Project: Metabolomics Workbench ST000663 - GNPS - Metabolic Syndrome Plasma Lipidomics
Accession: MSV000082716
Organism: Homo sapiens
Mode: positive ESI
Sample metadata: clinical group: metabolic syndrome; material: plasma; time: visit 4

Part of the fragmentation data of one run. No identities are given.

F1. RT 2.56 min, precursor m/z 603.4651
59.0622 <0.06>
321.2091 <0.92>
323.2749 <0.36>
325.2898 <0.05>
339.2212 <0.63>
395.1646 <0.14>
395.1894 <0.18>
413.1736 <0.10>
437.2063 <0.15>
438.1917 <0.05>
457.1781 <0.08>
483.1640 <0.19>
483.2206 <0.06>
499.1787 <0.06>
499.1976 <0.06>
501.1798 <0.11>
543.1946 <0.04>
543.2138 <0.15>
585.4215 <0.25>
585.4862 <0.15>
585.4965 <0.09>
603.4717 <1.00>

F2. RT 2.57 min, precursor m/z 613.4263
219.1711 <0.10>
279.2326 <0.23>
280.2323 <0.24>
297.2323 <0.08>
297.2494 <0.08>
298.2468 <0.15>
315.2629 <0.12>
378.1961 <0.11>
405.3726 <0.09>
406.3719 <0.15>
435.3484 <0.13>
436.3577 <0.17>
484.2367 <0.13>
540.3146 <0.25>
559.4641 <0.10>
560.4689 <0.51>
577.4798 <0.19>
578.4845 <0.72>
595.4854 <0.13>
595.5164 <0.08>
596.5000 <0.40>
613.4341 <1.00>

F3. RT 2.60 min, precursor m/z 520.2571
147.0214 <0.12>
175.0151 <0.04>
321.0309 <0.45>
377.0901 <1.00>
433.1614 <0.36>
503.2148 <0.06>
503.2398 <0.59>
520.2610 <0.23>

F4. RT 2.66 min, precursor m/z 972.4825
581.2418 <0.16>
637.3043 <1.00>
654.3304 <0.25>
972.4793 <0.17>

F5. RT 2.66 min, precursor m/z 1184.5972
397.2000 <0.06>
411.1813 <0.03>
531.2731 <1.00>
548.2996 <0.14>
637.3020 <0.06>
1184.5938 <0.39>

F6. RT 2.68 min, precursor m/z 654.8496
337.0241 <0.10>
393.0859 <0.09>
469.1167 <0.06>
525.1794 <0.28>
581.2410 <0.85>
582.2476 <0.06>
637.3028 <1.00>
638.3110 <0.15>

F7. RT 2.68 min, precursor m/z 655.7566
337.0240 <0.05>
393.0857 <0.05>
394.0899 <0.04>
470.1211 <0.03>
525.1791 <0.08>
526.1826 <0.18>
581.2422 <0.16>
582.2442 <0.55>
637.3036 <0.06>
638.3060 <1.00>
639.3156 <0.03>

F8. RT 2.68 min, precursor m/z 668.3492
163.0103 <0.03>
239.0413 <0.04>
337.0241 <0.23>
338.0272 <0.10>
393.0923 <0.21>
394.0854 <0.11>
394.0997 <0.04>
469.1210 <0.05>
470.1233 <0.20>
525.1697 <0.16>
525.1929 <0.16>
526.1838 <0.59>
581.2435 <0.76>
582.2445 <1.00>
637.3045 <0.75>
637.3406 <0.03>
638.2793 <0.03>
638.3036 <0.31>
638.3309 <0.04>
639.3303 <0.03>
651.3425 <0.05>
668.3447 <0.47>

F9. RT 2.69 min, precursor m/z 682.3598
184.0737 <0.01>
393.1007 <0.01>
525.1884 <0.03>
581.2466 <0.11>
581.2751 <0.02>
637.3050 <0.25>
638.3029 <0.01>
662.3201 <0.01>
682.3586 <1.00>

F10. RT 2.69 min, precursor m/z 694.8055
525.1794 <0.05>
579.5380 <1.00>
581.2358 <0.32>
631.5125 <0.03>
633.4309 <0.04>
634.4422 <0.26>
637.3085 <0.68>
652.4506 <0.06>
656.2783 <0.29>
677.4902 <0.03>
686.2893 <0.27>
694.7992 <0.43>

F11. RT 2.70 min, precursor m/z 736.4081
100.1135 <0.13>
714.2615 <0.03>
736.4107 <1.00>

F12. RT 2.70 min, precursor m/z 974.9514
581.2422 <0.19>
582.2441 <0.07>
583.2530 <0.06>
637.3043 <1.00>
638.3083 <0.45>
639.3112 <0.33>
640.3151 <0.16>
641.3170 <0.04>
643.3062 <0.03>
644.3121 <0.03>
654.3243 <0.19>
655.3290 <0.13>
656.3361 <0.08>
659.2846 <0.63>
662.3274 <0.05>
974.9584 <0.34>

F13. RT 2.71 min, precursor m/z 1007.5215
88.1132 <0.05>
581.2426 <0.12>
581.2744 <0.03>
637.3046 <1.00>
654.3301 <0.24>
659.2995 <0.05>
724.4066 <0.68>
947.4962 <0.06>
947.5267 <0.08>
1007.5317 <0.17>

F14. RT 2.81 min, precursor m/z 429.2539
295.1952 <0.96>
309.2130 <0.24>
313.2050 <0.45>
327.2198 <0.13>
331.2205 <0.06>
341.0224 <0.07>
369.1908 <0.07>
369.2327 <0.19>
387.2156 <0.06>
429.2548 <1.00>

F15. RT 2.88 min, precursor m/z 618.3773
88.0764 <0.02>
88.1135 <0.36>
119.0844 <0.02>
263.1431 <0.01>
337.2419 <0.02>
338.2422 <0.03>
382.1736 <0.04>
397.2061 <0.02>
400.1743 <0.02>
531.2735 <0.07>
556.3165 <0.01>
600.3304 <0.02>
600.3788 <0.02>
616.4931 <0.04>
618.3728 <1.00>

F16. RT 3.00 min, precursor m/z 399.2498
57.0726 <0.02>
139.0895 <0.04>
180.9809 <0.04>
199.0746 <0.29>
252.9954 <0.03>
256.9605 <0.41>
274.9770 <0.10>
295.0678 <0.05>
299.1581 <0.26>
338.9708 <0.76>
356.9730 <0.11>
381.0062 <0.04>
399.2440 <1.00>

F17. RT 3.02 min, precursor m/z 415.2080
119.0864 <0.12>
234.9031 <0.05>
303.0898 <0.13>
415.2133 <1.00>

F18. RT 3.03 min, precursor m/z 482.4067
88.1202 <0.03>
89.0581 <0.03>
133.0878 <0.15>
177.1127 <0.10>
211.0165 <0.09>
223.0598 <0.07>
283.1765 <0.99>
419.3849 <0.06>
429.3762 <0.35>
447.3792 <0.12>
447.3883 <0.05>
465.1430 <0.08>
465.3622 <0.08>
465.3827 <0.22>
482.4008 <1.00>

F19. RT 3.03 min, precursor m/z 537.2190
83.0521 <0.04>
181.0099 <0.07>
211.0176 <0.54>
229.0268 <0.15>
274.9855 <0.06>
312.9169 <0.06>
342.0065 <0.06>
416.9597 <0.06>
425.1058 <0.15>
432.9738 <0.05>
435.1718 <0.03>
481.1559 <1.00>
481.2047 <0.05>

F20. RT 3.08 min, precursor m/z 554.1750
73.0472 <0.03>
207.0323 <0.12>
223.0619 <0.30>
225.0434 <0.05>
267.0013 <0.22>
281.0503 <0.26>
285.0105 <0.10>
297.0774 <0.10>
299.0565 <0.05>
315.0950 <0.03>
355.0691 <0.91>
371.1015 <1.00>
537.1519 <0.11>
554.1710 <0.24>

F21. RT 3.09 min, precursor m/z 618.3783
88.1128 <0.46>
161.1342 <0.10>
243.1032 <0.04>
295.1669 <0.04>
531.2746 <0.23>
564.4240 <0.02>
618.3729 <1.00>

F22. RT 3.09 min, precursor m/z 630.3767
100.1147 <0.14>
119.0843 <0.05>
119.0982 <0.03>
263.1290 <0.03>
357.0692 <0.04>
411.1797 <0.12>
531.2725 <0.42>
531.2980 <0.07>
630.3775 <1.00>

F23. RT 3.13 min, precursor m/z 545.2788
98.9856 <0.04>
165.0371 <0.08>
183.0311 <0.05>
183.0433 <0.25>
229.0004 <0.24>
397.1935 <0.24>
415.2175 <0.19>
435.1659 <1.00>
457.2027 <0.06>
483.1000 <0.09>
527.4541 <0.07>
545.2759 <0.57>

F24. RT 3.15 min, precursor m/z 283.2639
96.9518 <0.04>
97.1026 <0.14>
102.9699 <0.49>
107.0876 <0.15>
114.9611 <1.00>
162.9914 <0.09>
163.0197 <0.05>
163.1486 <0.09>
171.0254 <0.23>
180.9977 <0.29>
185.1596 <0.10>
223.0101 <0.05>
227.0913 <0.32>
247.2410 <0.23>
265.1405 <0.12>
265.2634 <0.18>
266.1514 <0.18>

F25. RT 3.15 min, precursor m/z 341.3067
59.0615 <0.04>
152.0634 <0.04>
229.0348 <0.05>
239.1572 <0.03>
323.2253 <1.00>

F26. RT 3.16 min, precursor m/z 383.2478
323.2251 <1.00>
341.2358 <0.34>
383.2449 <0.12>

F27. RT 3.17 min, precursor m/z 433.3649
89.0594 <0.02>
135.0798 <0.02>
308.2208 <0.06>
367.2804 <0.03>
373.2991 <0.29>
416.2094 <0.16>
416.2304 <0.02>
433.3606 <1.00>

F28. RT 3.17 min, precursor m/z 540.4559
119.0870 <0.18>
149.1286 <0.12>
225.1957 <0.27>
251.1962 <0.30>
253.0994 <0.11>
309.2090 <0.13>
323.2310 <0.30>
327.2033 <0.45>
384.2619 <0.14>
420.1628 <0.15>
420.2084 <0.20>
444.2763 <0.40>
445.3982 <0.15>
459.4185 <0.56>
469.4035 <0.16>
487.3628 <0.16>
487.4221 <0.42>
505.0873 <0.16>
505.3395 <0.27>
505.4276 <1.00>
523.4044 <0.16>
523.4402 <0.72>

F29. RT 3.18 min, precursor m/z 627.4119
167.0729 <0.07>
219.1735 <1.00>
283.1166 <0.05>
434.4017 <0.09>
567.2084 <0.17>
567.3210 <0.03>
610.3992 <0.14>
627.4169 <0.35>

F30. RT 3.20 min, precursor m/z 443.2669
309.2113 <0.61>
323.2239 <1.00>
327.2228 <0.20>
341.2402 <0.38>
359.2358 <0.07>
383.1666 <0.04>
383.2427 <0.35>
383.2785 <0.03>
401.2498 <0.07>
443.2667 <0.64>
